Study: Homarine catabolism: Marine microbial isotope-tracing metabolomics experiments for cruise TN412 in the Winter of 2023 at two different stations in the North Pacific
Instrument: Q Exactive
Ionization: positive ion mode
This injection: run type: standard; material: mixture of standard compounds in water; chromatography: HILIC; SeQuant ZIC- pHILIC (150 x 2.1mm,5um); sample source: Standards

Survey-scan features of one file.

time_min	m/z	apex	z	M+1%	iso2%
4.04	122.071	6.7e5	-	-	-
4.04	137.082	5.8e5	-	-	-
4.04	140.082	4.0e5	-	-	-
4.04	151.098	3.6e5	-	-	-
4.04	136.087	3.2e5	-	-	-
4.04	111.092	2.4e5	-	-	-
4.04	154.097	2.4e5	-	-	-
4.17	234.077	1.4e6	1	7	6
4.23	98.072	9.7e5	-	-	-
4.23	112.087	7.6e5	-	-	-
4.23	97.076	5.5e5	-	-	-
4.23	122.071	4.8e5	-	-	-
4.23	110.072	4.4e5	-	-	-
4.23	137.082	3.9e5	-	-	-
4.27	88.076	3.8e5	-	-	-
4.35	190.107	4.6e5	-	-	-
4.47	128.954	3.2e5	-	-	-
4.58	98.072	1.7e6	1	3	-
4.58	112.087	6.9e5	-	-	-
4.58	101.071	4.1e5	-	-	-
4.58	97.076	3.9e5	-	-	-
4.58	110.072	3.9e5	-	-	-
4.58	140.082	3.3e5	-	-	-
4.58	122.071	3.3e5	-	-	-
4.58	125.082	3.0e5	-	-	-
4.58	137.082	2.7e5	-	-	-
4.62	154.053	3.1e5	-	-	-
4.70	74.097	6.4e5	-	-	-
4.82	83.061	1.1e6	-	-	-
4.84	98.072	3.4e6	-	-	-
4.84	112.087	2.4e6	-	-	-
4.84	101.071	1.3e6	-	-	-
4.84	97.076	1.2e6	-	-	-
4.84	110.072	1.0e6	-	-	-
4.84	122.071	9.2e5	-	-	-
4.84	140.082	8.2e5	-	-	-
4.84	137.082	7.8e5	-	-	-
4.84	151.098	5.5e5	-	-	-
4.84	136.087	5.4e5	-	-	-
4.84	125.082	5.1e5	-	-	-
4.84	154.097	5.0e5	-	-	-
4.84	85.077	4.7e5	-	-	-
4.84	179.093	4.5e5	-	-	-
4.84	123.067	4.4e5	-	-	-
4.84	102.067	4.1e5	-	-	-
4.84	163.098	3.8e5	-	-	-
4.84	126.066	3.7e5	-	-	-
4.84	149.082	3.5e5	-	-	-
4.84	164.093	3.5e5	-	-	-
4.84	84.056	3.5e5	-	-	-
4.84	117.066	3.2e5	-	-	-
4.84	139.098	3.1e5	-	-	-
4.84	152.082	3.0e5	-	-	-
4.84	113.071	3.0e5	-	-	-
4.84	111.092	2.7e5	-	-	-
4.84	166.098	2.7e5	-	-	-
4.84	94.046	2.6e5	-	-	-
4.84	138.066	2.4e5	-	-	-
4.84	165.114	2.4e5	-	-	-
4.93	154.975	3.0e5	-	-	-
4.94	479.192	5.2e5	-	-	-
4.97	518.085	4.0e5	-	-	-
4.99	112.087	6.2e5	-	-	-
4.99	97.076	4.4e5	-	-	-
4.99	110.072	3.9e5	-	-	-
4.99	122.071	3.5e5	-	-	-
4.99	137.082	3.1e5	-	-	-
5.03	563.142	3.6e5	-	-	-
5.05	268.104	3.8e7	1	11	-
5.05	118.065	1.1e6	-	-	-
5.05	338.342	1.1e6	-	-	-
5.05	269.101	4.6e5	-	-	-
5.10	74.097	6.1e5	1	7	-
5.13	132.066	8.4e5	-	-	-
5.14	270.109	3.6e5	-	-	-
5.17	136.062	3.7e6	-	-	-
5.26	76.040	4.5e5	-	-	-
5.31	98.072	2.3e6	-	-	-
5.31	112.087	1.9e6	-	-	-
5.31	83.061	1.4e6	1	5	-
5.31	97.076	1.4e6	-	-	-
5.31	110.072	1.0e6	-	-	-
5.31	122.071	9.6e5	-	-	-
5.31	124.087	9.4e5	1	7	-
5.31	137.082	8.5e5	-	-	-
5.31	136.087	5.7e5	-	-	-
5.31	151.098	5.7e5	-	-	-
5.31	140.082	5.5e5	-	-	-
5.31	125.082	4.1e5	-	-	-
5.31	111.092	3.9e5	-	-	-
5.31	126.066	3.0e5	-	-	-
5.31	109.076	2.8e5	-	-	-
5.31	113.071	2.8e5	-	-	-
5.31	166.097	2.6e5	-	-	-
5.31	85.077	2.5e5	-	-	-
5.31	207.124	2.5e5	-	-	-
5.31	165.113	2.5e5	-	-	-
5.34	163.133	2.9e5	-	-	-
5.35	96.089	4.0e5	-	-	-
5.37	132.066	9.0e5	-	-	-
5.40	95.086	5.1e6	-	-	-
5.46	339.345	2.9e5	1	10	-
5.51	73.077	3.0e5	-	-	-
5.54	88.076	4.2e5	-	-	-
5.55	98.072	1.3e6	1	6	-
5.55	112.087	7.5e5	-	-	-
5.55	110.072	4.5e5	-	-	-
5.55	122.071	4.0e5	-	-	-
5.55	140.082	3.5e5	-	-	-
5.55	137.082	3.4e5	-	-	-
5.55	101.071	2.6e5	-	-	-
5.55	136.087	2.4e5	-	-	-
5.58	85.077	3.6e5	-	-	-
5.60	265.003	5.4e5	-	-	-
5.60	88.076	3.8e5	1	8	-
5.67	168.033	3.1e5	-	-	-
5.69	250.988	8.1e6	1	2	-
5.69	126.022	3.8e5	-	-	-
5.69	211.996	3.5e5	-	-	-
5.69	190.014	2.8e5	-	-	-
5.86	74.097	6.4e5	-	-	-
5.87	98.072	7.0e5	-	-	-
5.90	83.061	1.2e6	-	-	-
5.95	104.071	1.4e6	1	6	-
5.97	112.112	6.2e7	-	-	-
5.98	98.072	1.2e6	-	-	-
5.98	85.077	4.3e5	-	-	-
6.01	113.116	5.0e6	-	-	-
6.01	276.196	8.7e5	1	22	4
6.04	98.072	1.5e6	-	-	-
6.04	73.077	7.9e5	-	-	-
6.04	112.087	5.9e5	-	-	-
6.04	101.071	5.4e5	-	-	-
6.04	140.082	3.3e5	-	-	-
6.06	105.070	2.9e5	-	-	-
6.06	85.077	2.4e5	-	-	-
6.12	94.066	5.3e5	-	-	-
6.16	239.139	9.3e5	-	-	-
6.16	384.071	2.7e5	-	-	-
6.24	113.109	2.6e5	-	-	-
6.30	94.066	9.6e5	-	-	-
6.30	140.059	4.3e5	-	-	-
6.35	98.072	2.1e6	-	-	-
6.35	73.077	1.6e6	-	-	-
6.35	101.071	1.1e6	-	-	-
6.35	112.087	9.5e5	-	-	-
6.35	196.108	9.3e5	-	-	-
6.35	94.046	4.1e5	-	-	-
6.35	140.082	4.0e5	-	-	-
6.35	97.076	3.5e5	-	-	-
6.35	110.072	3.2e5	-	-	-
6.35	85.077	3.1e5	-	-	-
6.35	117.066	2.7e5	-	-	-
6.36	138.055	1.1e8	1	8	-
6.36	247.167	4.5e5	1	20	-
6.36	139.052	4.2e5	-	-	-
6.39	148.048	1.1e6	-	-	-
6.42	251.125	1.0e7	1	11	1
6.42	127.063	1.0e6	1	8	-
6.44	126.066	8.9e7	1	5	-
6.44	109.040	5.2e5	-	-	-
6.47	108.056	2.9e5	-	-	-
6.51	104.071	1.1e6	-	-	-
6.61	105.070	4.4e7	1	9	-
6.61	122.097	2.3e7	1	9	-
6.61	118.065	4.3e6	1	9	-
6.61	83.061	1.1e6	-	-	-
6.61	146.096	7.1e5	1	8	-
6.61	144.081	2.6e5	-	-	-
6.64	372.077	1.4e6	1	12	-
6.64	493.166	2.8e5	-	-	-
6.64	417.135	2.5e5	-	-	-
6.65	103.055	2.1e6	-	-	-
6.75	74.097	6.5e5	-	-	-
6.86	92.037	8.3e5	-	-	-
6.90	112.087	5.5e5	-	-	-
6.90	110.072	2.8e5	-	-	-
6.90	140.082	2.4e5	-	-	-
6.92	98.072	1.2e6	-	-	-
6.92	73.077	9.0e5	-	-	-
6.92	101.071	4.4e5	-	-	-
6.94	128.954	2.5e5	-	-	-
6.95	62.061	4.4e5	-	-	-
7.09	258.135	2.4e5	1	16	-
7.15	61.040	2.7e5	-	-	-
7.17	182.104	9.6e5	1	9	-
7.17	198.099	3.1e5	1	10	-
7.18	137.046	6.0e7	1	6	-
7.18	295.066	1.3e6	-	-	-
7.18	138.043	9.0e5	1	6	-
7.18	240.109	5.0e5	1	13	-
7.20	88.076	4.4e5	-	-	-
7.23	98.072	2.0e6	-	-	-
7.23	112.087	1.3e6	-	-	-
7.23	83.061	1.1e6	-	-	-
7.23	73.077	8.6e5	-	-	-
7.23	110.072	7.2e5	-	-	-
7.23	74.097	6.8e5	-	-	-
7.23	97.076	6.4e5	-	-	-
7.23	137.082	6.1e5	-	-	-
